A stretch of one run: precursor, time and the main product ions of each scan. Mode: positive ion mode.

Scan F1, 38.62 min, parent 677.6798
133.0850  6% / 184.0727  100% / 185.0772  11% / 201.0914  6% / 227.1978  7% / 395.2676  98% /
401.2036  5% / 432.4273  5% / 509.0700  5% / 565.3062  7%

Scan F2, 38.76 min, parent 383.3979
94.0758  12% / 109.1006  31% / 223.0874  10% / 280.2662  10% / 284.3295  16% / 285.3335  100% /
324.3267  15% / 327.0758  30% / 355.3723  14% / 365.3594  43%

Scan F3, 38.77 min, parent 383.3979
285.3582  32% / 323.2968  25% / 324.2899  16% / 327.1697  16% / 337.4030  13% / 338.3769  39% /
341.3578  12% / 355.3658  39% / 365.3383  100% / 366.3588  26%

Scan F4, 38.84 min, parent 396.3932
130.1149  9% / 323.3038  39% / 324.3961  8% / 336.4155  18% / 338.3350  9% / 354.4024  16% /
368.4104  21% / 378.3953  100% / 379.3899  12% / 396.3877  72%

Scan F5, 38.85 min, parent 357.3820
156.1745  31% / 184.2057  57% / 185.2090  17% / 212.2368  49% / 213.2401  30% / 232.1691  100% /
240.2678  24% / 311.3497  18% / 338.3748  19% / 339.3441  98%

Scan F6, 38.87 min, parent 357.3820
231.1919  8% / 232.1320  18% / 257.1670  5% / 265.2524  7% / 283.2557  8% / 287.1778  8% /
301.3453  38% / 302.2680  5% / 312.3458  71% / 339.3740  100%

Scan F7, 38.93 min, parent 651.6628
312.3615  20% / 313.3280  34% / 314.3184  17% / 340.3383  2% / 539.2665  11% / 540.3580  2% /
595.3031  100% / 596.3387  28% / 633.4615  3%

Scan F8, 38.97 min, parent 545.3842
432.3665  5% / 433.3390  7% / 471.4441  10% / 482.5743  4% / 487.6859  8% / 488.3801  18% /
489.3025  100% / 499.3658  9% / 500.3597  75% / 527.5007  46%

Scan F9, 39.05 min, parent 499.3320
387.2071  18% / 443.2697  100% / 499.3319  16%

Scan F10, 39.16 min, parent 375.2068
123.1382  5% / 137.1242  3% / 151.1437  3% / 165.1627  4% / 263.2286  4% / 293.2381  3% /
319.1364  100% / 320.1508  14% / 357.3235  12% / 358.2656  6%

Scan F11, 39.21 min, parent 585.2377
211.1302  22% / 340.0386  11% / 529.4448  2% / 566.6667  4% / 568.0986  100%

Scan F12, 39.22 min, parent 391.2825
71.0993  15% / 113.0934  33% / 149.0362  100% / 167.0431  21% / 261.0808  18% / 279.1436  91% /
333.2930  3% / 335.2392  5% / 373.3662  17%

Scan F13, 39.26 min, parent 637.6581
312.3112  20% / 326.3484  100% / 525.3001  3% / 563.4084  3% / 579.6165  3% / 581.2681  75% /
582.2835  13% / 619.4837  7% / 620.5227  4% / 629.1491  5%

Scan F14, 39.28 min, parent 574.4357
487.4287  27% / 511.4205  19% / 517.3892  33% / 518.4503  77% / 519.3878  14% / 529.1525  37% /
539.3253  25% / 555.4632  29% / 556.4879  100% / 557.3480  55%

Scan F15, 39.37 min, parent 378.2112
109.1008  100% / 113.0601  57% / 122.0597  66% / 133.8396  48% / 154.8924  49% / 185.2302  52% /
322.1267  53% / 360.2551  56%

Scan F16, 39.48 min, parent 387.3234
173.0686  8% / 201.1135  100% / 219.1415  9% / 243.1574  5% / 331.1048  10% / 369.2180  8% /
370.4036  4%

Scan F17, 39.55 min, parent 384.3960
255.2316  6% / 259.1884  6% / 273.2923  5% / 311.3415  14% / 324.3459  100% / 325.3195  4% /
329.2423  14% / 357.2749  5% / 367.3586  66% / 368.4271  20%

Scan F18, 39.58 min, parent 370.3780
97.1009  2% / 106.0855  3% / 111.1165  3% / 300.2920  2% / 314.1874  5% / 325.3297  6% /
326.3413  2% / 340.3541  4% / 342.3725  9% / 352.3564  100%

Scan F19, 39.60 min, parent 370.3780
300.3283  3% / 314.2505  8% / 324.3824  2% / 325.3665  8% / 335.2750  2% / 340.3271  3% /
342.3082  10% / 352.3761  100% / 353.3188  8% / 355.0584  3%

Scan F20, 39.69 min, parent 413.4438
245.3079  25% / 287.2466  16% / 301.1902  28% / 355.3670  18% / 357.1353  31% / 366.4471  15% /
367.4485  18% / 368.3687  25% / 395.3670  100% / 396.3445  36%

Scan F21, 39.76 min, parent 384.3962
95.0848  3% / 123.1167  2% / 310.3097  4% / 323.3299  100% / 328.3575  9% / 338.3762  14% /
366.3730  18%

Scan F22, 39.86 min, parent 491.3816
123.1576  5% / 165.1099  5% / 403.3942  4% / 431.4168  12% / 433.3654  9% / 435.3648  9% /
445.4384  4% / 455.5060  12% / 473.4818  100% / 474.4125  6%

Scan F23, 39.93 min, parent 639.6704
326.3774  60% / 327.3800  100% / 328.4074  54% / 353.3373  12% / 579.6113  21% / 581.6110  15% /
583.4920  73% / 584.4725  12% / 621.5930  46% / 622.6216  26%

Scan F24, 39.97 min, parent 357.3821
171.1119  20% / 203.1384  9% / 232.1691  23% / 308.9388  4% / 312.3242  14% / 318.2666  4% /
327.3438  6% / 339.3437  47% / 345.2468  4% / 357.3847  100%

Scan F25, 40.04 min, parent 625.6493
91.0536  2% / 95.0849  3% / 105.0694  33% / 203.1794  2% / 265.2519  2% / 312.3252  54% /
313.3286  100% / 314.3319  49% / 339.2886  10%

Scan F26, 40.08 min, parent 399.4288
199.0366  14% / 231.1491  54% / 255.1998  22% / 273.2318  25% / 299.1304  100% / 339.3837  46% /
343.3243  10% / 353.4378  9% / 381.3405  49% / 382.4273  11%

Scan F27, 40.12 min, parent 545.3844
432.4943  5% / 471.3866  4% / 489.1788  39% / 499.3489  11% / 500.4511  100% / 502.4303  4% /
509.6205  4% / 517.7045  3% / 527.4382  49% / 528.3699  10%

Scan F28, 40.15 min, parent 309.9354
123.1268  58% / 184.1880  24% / 193.2306  24% / 226.2402  46% / 253.2787  18% / 275.3190  21% /
277.2605  30% / 291.2415  85% / 292.2539  100% / 293.3677  58%

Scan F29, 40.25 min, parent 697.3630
227.1807  19% / 255.2616  23% / 283.3401  26% / 323.2448  39% / 384.4402  76% / 599.5708  42% /
652.3603  19% / 679.4764  44% / 680.3821  100% / 689.0402  20%

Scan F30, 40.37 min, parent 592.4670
184.0981  11% / 515.3580  5% / 531.3314  13% / 533.4062  9% / 536.2962  16% / 547.3947  5% /
573.5101  5% / 574.5656  40% / 575.3638  9% / 592.4608  100%

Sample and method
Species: Homo sapiens
Mass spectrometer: LTQ Orbitrap Velos
Treatment: mock infection
Method: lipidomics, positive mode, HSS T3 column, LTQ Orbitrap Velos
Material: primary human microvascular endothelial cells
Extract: MPLEx chloroform phase (lipids)
Time: 36 h
Dataset: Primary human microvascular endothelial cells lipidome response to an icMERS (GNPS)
